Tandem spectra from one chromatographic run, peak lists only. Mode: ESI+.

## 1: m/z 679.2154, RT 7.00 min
strong (>30%): 337.1022 365.1333
medium (5-30%): 338.1070 366.1359
weak (<5%): 133.0821 367.1397

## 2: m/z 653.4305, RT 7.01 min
strong (>30%): 337.1024 338.1046
medium (5-30%): 339.1138
weak (<5%): 133.0828 251.2283 303.9840 353.2347 365.1339 645.9529 650.7723

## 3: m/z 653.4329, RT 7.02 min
strong (>30%): 337.1024
medium (5-30%): 338.1072
weak (<5%): 339.1101 365.1357 651.5538

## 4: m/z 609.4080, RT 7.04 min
strong (>30%): 102.0652 117.0908 163.0728 395.3551 460.2528 461.2685 475.2807 600.9314 601.4221 603.3938

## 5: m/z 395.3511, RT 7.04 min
strong (>30%): 195.1207 377.3234 378.3217
medium (5-30%): 97.0996 105.0691 133.0860 145.0965 151.1002 159.1159 329.3424

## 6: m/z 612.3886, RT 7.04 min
strong (>30%): 609.4333 609.9364 610.4424
medium (5-30%): 133.0829 177.1116 262.1501 337.0982 396.3655 600.9203 601.4150

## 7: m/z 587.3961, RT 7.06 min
strong (>30%): 102.0641 337.1035 365.1276 534.7954 557.8903 578.9108 579.4061 579.9015 581.3840 584.4415

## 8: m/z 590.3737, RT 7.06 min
strong (>30%): 337.0987 579.4114 587.4200 587.9242 588.4276
medium (5-30%): 102.0672 177.1109 221.1383 578.9102 581.3888

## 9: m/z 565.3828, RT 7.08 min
strong (>30%): 133.0841 556.8947 557.3990
medium (5-30%): 262.0699 458.7851 557.8992 559.3807 559.8724 560.3737 563.3738

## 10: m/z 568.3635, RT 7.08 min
strong (>30%): 565.4082 565.9088
medium (5-30%): 133.0846 377.2087 539.4819 556.8966 557.3947 559.3715 559.8709 566.4081

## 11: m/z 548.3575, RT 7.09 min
strong (>30%): 545.8713 546.3737
medium (5-30%): 133.0843 144.0770 287.1723 337.1023 392.3455 537.3630 537.8536 548.3541

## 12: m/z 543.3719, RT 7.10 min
strong (>30%): 133.0835 534.8832 535.3870 535.8854 537.3595 537.8644
medium (5-30%): 329.3087 437.2709 536.3859 538.3499

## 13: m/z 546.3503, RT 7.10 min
strong (>30%): 133.0838 534.8817 535.3852 543.3962 543.8985 544.3978
medium (5-30%): 177.1105 221.1344 537.3607 537.8635

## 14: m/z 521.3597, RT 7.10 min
strong (>30%): 512.8700 513.3724 513.8710 515.3430 515.8469
medium (5-30%): 177.1027 286.2734 327.7822 463.2436 514.3709

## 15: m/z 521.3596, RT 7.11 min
strong (>30%): 133.0822 512.8682 513.3687 513.8715 515.3472
medium (5-30%): 102.0666 124.0786 177.1125 285.2736 515.8444

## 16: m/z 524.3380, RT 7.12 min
strong (>30%): 512.8643 513.3703 513.8705 515.3474 515.8460 521.3815 521.8835 522.3863
medium (5-30%): 133.0822 177.1088

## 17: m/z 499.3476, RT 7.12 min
strong (>30%): 490.8539 491.3572 493.3288
medium (5-30%): 177.1099 241.2506 317.6994 491.8527 492.3619 493.8351 494.3457

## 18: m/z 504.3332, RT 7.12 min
strong (>30%): 493.3343 493.8360 494.3330 501.8458 502.3513
medium (5-30%): 133.0862 221.1363 333.1849 377.2128 501.3186

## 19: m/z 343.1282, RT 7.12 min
strong (>30%): 105.0324 163.0729
medium (5-30%): 106.0340 164.0754 237.2110 327.1956 341.2649

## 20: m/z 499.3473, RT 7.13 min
strong (>30%): 490.8543 491.3572 493.3330
medium (5-30%): 133.0841 177.1082 221.1337 491.8602 492.3588 493.8359 494.3338

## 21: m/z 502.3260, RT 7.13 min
strong (>30%): 490.8557 491.3565 493.3308 493.8363 499.3695 499.8693 500.3711
medium (5-30%): 491.8617 494.3362 494.8355

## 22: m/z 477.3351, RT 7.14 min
strong (>30%): 468.8414 469.3428 471.3210 471.8223
medium (5-30%): 115.0731 329.2992 362.2159 370.7364 469.8457 470.3520

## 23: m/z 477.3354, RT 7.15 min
strong (>30%): 468.8421 469.3443 471.3208
medium (5-30%): 133.0842 362.2235 370.7343 460.3309 469.8444 471.8223 472.3213

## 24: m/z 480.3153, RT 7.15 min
strong (>30%): 468.8429 469.3453 469.8418 471.3205 471.8202 477.3538 477.8613 478.3526
medium (5-30%): 221.1347 472.3239

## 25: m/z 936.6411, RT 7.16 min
strong (>30%): 427.2191 436.2245 465.3383 521.9404 549.1343 562.6153 737.2566 919.6490 920.6618 921.6434

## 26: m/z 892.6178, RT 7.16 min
strong (>30%): 197.1348 216.0707 266.1603 305.2091 329.3035 355.2594 617.2696 840.2028 875.6328 876.6302

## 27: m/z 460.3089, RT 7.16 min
strong (>30%): 351.1945 362.2141 449.3106 449.8099 450.3152 457.8209 458.3288
medium (5-30%): 144.0723 210.1154 351.6997

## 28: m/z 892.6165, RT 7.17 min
strong (>30%): 133.0870 177.1081 875.6274 876.6276
medium (5-30%): 134.0902 221.1410 231.0419 329.3004 415.2555 877.6531

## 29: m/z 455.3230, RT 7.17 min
strong (>30%): 446.8277 447.3284 447.8306 449.3055 449.8102
medium (5-30%): 133.0846 141.1142 340.2033 351.1932 450.3141

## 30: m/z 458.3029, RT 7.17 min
strong (>30%): 446.8299 447.3325 449.3073 449.8078
medium (5-30%): 133.0840 177.1109 448.3352 450.3090 455.3495 455.8440

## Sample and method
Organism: Homo sapiens
Mass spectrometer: maXis
Study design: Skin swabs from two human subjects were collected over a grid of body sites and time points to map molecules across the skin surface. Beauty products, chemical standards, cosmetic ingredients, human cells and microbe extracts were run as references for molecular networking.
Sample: material: skin swab
Data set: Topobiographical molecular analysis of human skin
